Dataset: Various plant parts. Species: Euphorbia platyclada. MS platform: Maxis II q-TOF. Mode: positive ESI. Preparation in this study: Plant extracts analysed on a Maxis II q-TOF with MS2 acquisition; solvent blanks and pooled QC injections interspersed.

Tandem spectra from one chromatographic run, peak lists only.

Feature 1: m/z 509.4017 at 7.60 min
121.101 300
135.114 310
175.145 359
189.164 399
205.158 279
235.168 283
357.277 999
358.279 543
437.339 362
439.354 526
440.359 443
455.351 463
456.352 427
457.365 348
458.365 283
473.358 701
474.362 620
509.398 628

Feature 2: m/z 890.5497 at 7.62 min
93.067 568
95.090 397
97.102 567
105.068 379
121.099 438
135.115 594
145.101 584
161.129 401
165.127 366
177.124 345
185.131 378
195.137 421
227.126 347
229.139 407
261.221 999
267.157 446
273.180 438
335.252 669

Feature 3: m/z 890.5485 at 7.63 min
93.070 369
95.086 417
99.079 418
105.068 424
107.084 367
109.099 457
129.052 505
145.099 593
147.113 562
173.128 434
227.125 381
229.142 701
261.217 599
269.167 396
335.254 750
415.304 485
489.357 452
890.544 999

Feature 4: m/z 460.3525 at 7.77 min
109.100 258
187.148 200
189.161 219
191.140 191
203.141 197
205.157 316
217.157 372
219.173 221
399.327 242
407.325 230
423.322 428
424.324 426
425.304 539
425.335 738
441.334 646
442.336 999
443.312 664
443.346 806

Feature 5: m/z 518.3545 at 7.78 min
109.099 179
135.116 158
159.116 149
165.090 159
175.112 150
219.134 146
423.321 231
441.317 161
451.315 161
455.345 158
465.298 227
465.339 278
469.331 212
483.315 999
500.335 136
501.320 879
501.360 663
502.319 206

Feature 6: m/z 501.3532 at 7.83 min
109.101 47
161.132 45
203.137 53
233.152 79
359.205 54
423.326 63
439.317 70
441.328 76
449.310 123
451.321 87
465.298 105
466.299 65
466.342 44
467.310 409
483.309 248
484.313 175
485.326 533
501.350 999

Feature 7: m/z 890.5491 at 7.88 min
81.069 448
93.068 440
109.101 457
121.100 490
129.060 391
131.084 474
133.099 461
147.116 392
149.128 488
155.103 502
173.121 468
229.140 999
241.142 600
261.217 422
277.212 504
335.251 526
351.251 656
890.539 956

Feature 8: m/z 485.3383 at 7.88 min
125.094 51
165.128 59
177.164 46
189.162 59
203.143 49
203.176 45
233.151 50
409.268 86
433.304 153
439.356 70
449.301 128
449.343 44
450.306 62
451.317 530
453.320 47
467.312 375
468.316 149
469.330 999

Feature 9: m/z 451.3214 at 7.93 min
95.085 66
109.100 89
147.115 65
149.130 64
159.116 80
161.134 72
289.181 60
315.192 62
397.308 113
399.291 146
415.317 233
416.323 150
417.296 437
433.317 244
434.305 117
434.334 91
435.312 165
451.317 999

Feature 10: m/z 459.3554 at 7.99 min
109.100 68
135.078 51
135.115 57
175.147 56
187.148 53
189.161 73
191.177 76
217.156 58
217.193 52
315.176 153
407.326 70
423.323 236
424.324 117
425.337 294
441.333 999
442.334 578
443.316 211
443.345 241

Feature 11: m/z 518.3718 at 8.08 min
109.103 148
135.119 135
165.126 154
205.158 185
235.171 134
249.181 163
437.332 130
441.319 124
451.311 137
455.351 978
456.358 161
465.326 296
469.330 203
483.315 791
484.319 213
484.343 215
501.355 999
502.351 141

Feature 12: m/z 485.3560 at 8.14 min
109.099 86
135.115 95
147.116 71
165.125 221
205.158 77
233.149 73
249.182 84
315.227 121
423.318 84
433.307 113
435.321 97
449.299 142
451.318 493
453.332 76
467.312 413
468.313 162
469.326 665
485.355 999

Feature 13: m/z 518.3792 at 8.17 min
109.098 73
121.098 60
135.115 68
165.123 107
187.145 77
205.157 63
233.147 60
441.298 63
451.322 64
455.348 999
456.355 133
465.334 72
469.329 74
483.331 478
500.339 78
500.382 74
501.320 386
501.350 380

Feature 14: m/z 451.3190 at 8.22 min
95.084 56
105.033 70
109.101 63
159.115 54
175.147 70
205.155 56
231.135 89
245.189 51
269.156 56
313.177 311
415.315 228
416.319 90
417.303 119
433.318 206
434.313 127
435.212 251
435.327 99
451.318 999

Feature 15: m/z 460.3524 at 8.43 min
179.144 87
189.164 74
191.176 75
207.136 103
229.156 79
393.275 139
407.329 293
411.285 210
424.325 130
425.336 999
426.338 253
429.296 276
441.332 116
442.340 219
443.315 862
443.343 790
444.313 128
444.348 134

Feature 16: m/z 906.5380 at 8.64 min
149.131 29
175.140 13
193.052 12
233.080 29
283.167 31
293.153 14
301.176 21
311.162 85
328.189 38
329.172 999
330.175 131
346.197 34
347.183 95
427.349 13
445.256 52
446.252 12
462.281 103
463.287 18

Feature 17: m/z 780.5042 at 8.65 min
149.131 23
233.078 32
283.166 22
283.203 32
301.178 30
301.215 50
311.162 88
319.223 82
328.185 31
329.172 999
330.175 138
346.200 43
347.183 124
444.265 14
445.254 89
446.265 16
462.280 178
463.283 34

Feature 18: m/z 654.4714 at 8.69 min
123.042 46
137.131 45
139.074 42
145.101 29
163.146 45
169.086 59
173.092 26
187.148 31
195.099 49
209.128 24
255.202 43
265.192 72
283.204 185
284.208 63
301.212 291
302.213 34
319.223 999
320.230 121

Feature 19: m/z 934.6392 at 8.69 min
109.101 31
311.162 82
328.186 35
329.172 999
329.219 45
330.175 145
346.196 29
347.182 101
421.346 33
437.338 57
439.352 94
445.258 68
455.350 115
456.357 33
462.278 128
463.280 42
473.359 113
490.385 50

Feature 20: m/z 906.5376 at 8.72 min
121.101 11
149.130 32
233.079 23
283.169 25
285.182 13
293.152 13
301.177 29
311.161 82
328.188 44
329.172 999
330.175 154
346.197 48
347.181 102
348.187 11
444.269 11
445.255 73
462.280 141
463.283 28

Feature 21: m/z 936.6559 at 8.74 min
109.102 30
149.131 45
205.157 43
311.161 90
328.189 36
329.172 999
330.175 204
341.281 31
346.197 43
347.183 104
359.290 58
423.357 123
439.355 45
445.255 102
457.362 75
462.282 157
463.282 39
492.400 55

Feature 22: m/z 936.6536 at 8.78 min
109.102 47
301.177 31
311.159 78
315.266 38
328.186 44
329.171 999
330.175 113
341.285 33
346.197 48
347.190 85
359.293 50
423.357 132
424.364 28
439.352 47
445.258 97
457.363 77
462.278 129
492.402 44

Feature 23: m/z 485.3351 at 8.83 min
109.100 132
147.114 61
203.141 107
205.156 65
219.172 65
223.167 153
233.153 96
247.169 71
433.306 243
435.322 85
449.300 124
451.315 718
453.332 75
467.313 277
467.349 275
468.313 152
469.326 999
469.396 67

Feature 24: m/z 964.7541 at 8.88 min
109.101 292
161.132 226
205.158 374
217.193 260
341.277 417
359.288 607
423.355 999
424.364 370
439.349 523
441.366 299
455.347 460
457.361 820
458.367 279
473.358 793
474.368 406
475.363 230
490.385 321
492.397 995

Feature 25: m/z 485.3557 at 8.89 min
109.101 96
123.117 61
147.114 80
203.140 276
205.155 64
219.174 61
223.167 215
229.159 83
233.153 108
247.173 58
433.306 169
435.321 78
449.297 115
451.320 725
453.333 76
467.313 411
468.326 219
469.327 999

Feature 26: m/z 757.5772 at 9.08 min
109.100 25
135.118 11
165.126 34
205.156 10
215.177 41
233.189 22
301.213 999
302.216 137
339.266 21
421.342 136
422.343 22
439.353 273
440.353 49
441.331 10
456.348 15
457.358 76
458.360 16

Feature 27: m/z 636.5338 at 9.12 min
125.132 15
163.074 44
301.213 999
301.287 17
302.216 136
319.294 50
336.321 134
337.329 16

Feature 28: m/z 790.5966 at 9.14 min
249.186 15
301.213 819
302.217 162
303.225 13
318.238 32
336.318 19
437.331 29
438.343 22
439.343 15
441.331 12
455.343 120
456.348 19
472.333 16
473.358 999
473.445 15
474.361 229
489.369 12
490.391 48

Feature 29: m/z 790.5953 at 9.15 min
183.133 24
187.144 15
301.214 746
302.216 149
318.239 50
336.317 29
437.336 40
438.337 28
439.350 23
455.348 94
456.348 12
472.339 24
472.355 20
473.357 999
473.437 33
474.361 187
490.377 46
491.391 12

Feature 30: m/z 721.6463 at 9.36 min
95.084 148
109.099 101
142.158 850
175.146 208
193.155 163
209.150 130
210.183 769
211.168 159
212.197 240
226.181 199
228.193 510
319.293 111
334.304 145
335.290 529
336.320 191
352.316 999
353.314 107
721.640 100

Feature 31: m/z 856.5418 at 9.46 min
121.099 447
131.082 383
133.099 410
142.159 538
147.114 382
257.187 420
259.204 639
269.172 578
275.197 458
333.240 906
336.326 719
349.230 499
352.315 609
469.322 484
487.336 999
609.434 860
625.436 443
856.535 569

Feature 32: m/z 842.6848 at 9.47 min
81.069 74
109.101 93
142.157 692
156.174 96
175.147 129
193.156 107
210.183 489
212.198 264
226.180 109
228.192 187
319.294 120
335.291 255
336.323 999
337.322 168
352.315 568
353.319 116
455.349 176
473.356 320

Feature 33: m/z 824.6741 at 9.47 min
95.086 91
109.101 95
142.158 360
175.146 86
193.154 84
210.183 242
212.199 209
228.193 363
334.307 62
335.290 151
336.322 307
337.328 64
352.317 999
353.320 214
392.313 64
437.337 124
455.342 475
456.354 98

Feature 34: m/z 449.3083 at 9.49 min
109.101 86
177.052 319
219.099 278
297.180 463
298.186 224
315.192 999
315.264 143
316.196 481
333.199 118
397.303 89
413.301 208
414.305 170
415.317 142
431.314 264
431.342 214
432.311 137
433.329 116
449.306 140

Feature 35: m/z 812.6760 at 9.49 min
95.085 115
109.100 98
142.157 753
156.172 73
175.148 120
193.156 153
209.150 100
210.182 416
212.199 194
226.176 169
228.193 174
319.293 132
335.291 241
336.322 999
337.323 142
352.316 567
353.319 75
443.344 135

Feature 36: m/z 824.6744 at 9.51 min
95.084 51
135.116 60
142.157 345
175.147 82
193.157 98
210.183 267
212.197 111
226.178 67
228.192 268
229.199 48
334.304 49
335.294 192
336.321 121
352.317 999
353.317 198
437.338 71
455.346 208
824.665 122

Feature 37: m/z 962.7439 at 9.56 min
95.085 192
109.099 207
145.100 249
147.114 205
159.115 331
167.104 294
181.120 265
187.145 385
201.162 267
205.157 510
213.160 234
219.172 236
237.182 280
419.326 279
437.338 762
455.347 999
456.349 225
473.355 278

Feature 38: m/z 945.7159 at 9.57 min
145.100 443
147.115 337
159.115 542
161.131 342
167.104 356
181.122 350
187.145 605
199.146 317
201.162 572
205.157 665
213.162 375
219.173 332
237.183 401
419.329 370
437.337 745
439.348 353
455.346 999
457.362 891

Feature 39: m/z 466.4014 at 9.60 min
95.086 13
109.099 14
161.132 19
163.143 14
175.146 11
177.052 188
177.161 12
178.058 23
205.192 9
263.200 14
345.272 9
415.329 11
416.324 9
430.331 8
431.317 18
431.350 20
449.301 57
466.400 999

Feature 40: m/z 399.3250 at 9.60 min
109.100 101
119.085 84
121.098 88
135.114 103
149.130 446
159.116 85
161.132 237
163.145 88
175.147 318
181.119 81
187.146 89
189.160 117
203.173 90
205.156 187
251.192 84
365.294 159
381.308 245
399.320 999

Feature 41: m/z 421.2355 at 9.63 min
109.099 52
111.116 50
121.102 48
123.115 52
189.089 274
190.092 35
203.104 283
215.103 52
217.122 31
229.121 59
243.134 39
271.203 30
299.198 999
300.198 163
385.306 44
387.320 61
403.280 36
403.321 61

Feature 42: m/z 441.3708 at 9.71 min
95.084 84
109.100 301
121.099 182
167.105 116
177.161 95
179.139 84
189.161 85
191.177 110
203.177 139
205.193 145
217.193 134
231.208 86
237.182 123
249.183 77
301.203 95
423.320 158
423.351 158
441.366 999

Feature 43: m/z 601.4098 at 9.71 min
149.131 59
177.159 68
185.130 59
195.138 59
199.143 64
201.163 126
327.226 172
381.272 103
393.313 78
403.293 178
409.306 54
421.305 999
422.308 146
439.316 746
440.321 129
457.322 191
499.334 63
517.346 200

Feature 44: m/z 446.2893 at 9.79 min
121.099 68
147.042 70
149.131 115
177.053 74
191.067 66
191.141 102
217.085 53
269.152 101
285.183 61
295.164 198
313.176 999
314.177 127
399.323 73
411.319 224
412.324 53
429.260 158
429.329 312
430.331 79

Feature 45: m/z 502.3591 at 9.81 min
161.131 83
187.146 144
205.155 784
229.156 235
233.152 103
377.278 85
417.313 124
423.317 83
435.321 261
449.316 182
453.329 490
467.312 474
467.338 399
471.341 395
472.348 90
484.330 148
485.355 999
486.350 222

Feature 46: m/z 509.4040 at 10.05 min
109.098 144
121.100 93
125.059 130
135.114 103
137.130 103
175.147 125
191.177 121
205.194 294
367.294 234
368.303 134
440.358 101
455.349 430
456.349 325
457.360 139
473.360 909
474.362 999
491.366 261
492.366 235

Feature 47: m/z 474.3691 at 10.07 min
109.100 106
149.129 88
177.162 100
189.162 110
191.177 139
201.162 95
203.176 113
205.156 126
421.340 264
437.332 128
438.340 185
439.351 999
440.352 181
455.348 258
456.348 443
457.359 955
458.326 105
458.364 129

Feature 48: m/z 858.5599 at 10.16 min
95.083 336
107.081 296
121.100 419
149.131 444
173.129 323
195.134 331
229.140 570
259.199 768
269.171 816
333.238 698
335.255 982
349.231 547
351.248 419
527.365 555
529.375 323
609.448 395
611.462 999
627.453 550

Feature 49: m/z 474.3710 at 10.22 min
109.100 118
149.129 113
161.131 85
189.161 118
191.177 202
201.162 87
203.177 115
205.156 94
205.192 89
421.339 251
437.337 204
438.339 503
439.350 906
440.355 152
455.346 451
456.351 503
457.360 999
458.364 140

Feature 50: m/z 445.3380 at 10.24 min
95.083 130
109.101 127
121.100 129
149.128 183
161.128 127
163.144 164
191.139 135
207.174 146
393.307 135
409.301 208
409.329 288
410.320 151
411.319 451
426.341 208
427.316 967
428.317 491
429.327 679
445.342 999

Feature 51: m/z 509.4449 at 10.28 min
95.085 64
109.099 48
123.112 42
135.113 32
137.132 44
139.073 51
149.130 42
163.147 34
205.192 59
221.148 32
439.349 42
441.335 131
456.353 49
457.324 39
473.355 125
474.360 120
475.336 37
509.440 999

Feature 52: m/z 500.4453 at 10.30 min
74.060 427
95.084 38
109.101 40
133.100 27
147.114 24
149.129 28
191.176 51
219.207 105
409.376 39
423.311 27
451.316 31
465.289 41
465.328 52
465.360 33
482.353 27
483.337 187
484.344 30
500.443 999

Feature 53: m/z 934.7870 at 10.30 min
177.161 41
189.163 20
191.178 59
201.162 46
203.176 76
217.192 26
233.188 107
251.198 92
405.348 33
423.356 74
424.363 20
441.367 999
441.436 35
442.370 225
459.378 564
460.381 133
476.404 747
477.407 186

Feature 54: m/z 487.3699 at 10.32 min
95.083 118
107.086 118
109.099 151
123.116 135
149.130 216
159.116 117
163.146 154
175.145 109
187.145 168
215.177 105
435.318 108
451.315 219
452.317 160
453.329 654
469.326 422
470.329 243
471.342 999
487.364 791

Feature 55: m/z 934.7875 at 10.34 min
177.161 40
189.160 24
191.178 59
201.162 42
203.177 64
217.194 27
223.169 19
233.187 112
251.197 91
405.346 29
423.357 76
441.368 999
442.370 244
443.369 20
459.378 624
460.381 152
476.405 860
477.409 188

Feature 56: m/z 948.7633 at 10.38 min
177.164 48
191.178 52
203.175 93
217.189 45
233.187 114
251.195 73
405.339 44
423.361 75
441.366 999
441.420 60
442.368 276
455.347 116
459.376 542
460.376 147
473.356 89
476.403 571
477.409 153
490.392 49

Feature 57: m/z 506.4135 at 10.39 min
109.099 88
149.130 999
161.131 118
163.145 117
175.144 110
189.160 129
203.178 105
205.192 97
263.196 101
265.212 119
413.337 655
414.342 121
453.331 134
453.368 146
471.344 376
471.374 337
488.403 98
489.354 288

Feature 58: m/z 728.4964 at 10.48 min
81.068 89
91.054 63
93.069 116
95.085 97
107.085 64
109.098 84
121.098 64
135.115 119
147.119 78
149.131 80
159.111 67
161.132 65
163.108 62
229.139 93
261.216 89
273.218 999
274.221 235
335.257 106

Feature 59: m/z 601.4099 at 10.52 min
109.098 65
195.137 147
201.164 105
217.156 63
261.180 71
313.214 62
327.228 169
381.274 71
403.292 192
421.306 999
422.307 186
439.315 708
440.317 128
457.328 220
458.333 66
517.346 738
518.350 150
523.372 65

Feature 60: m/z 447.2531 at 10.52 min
109.099 60
131.048 91
137.130 66
149.058 204
189.088 134
203.103 149
205.194 63
299.197 999
300.200 136
385.305 51
411.323 185
412.320 74
413.297 135
413.358 105
429.293 92
429.331 181
430.327 97
431.318 158
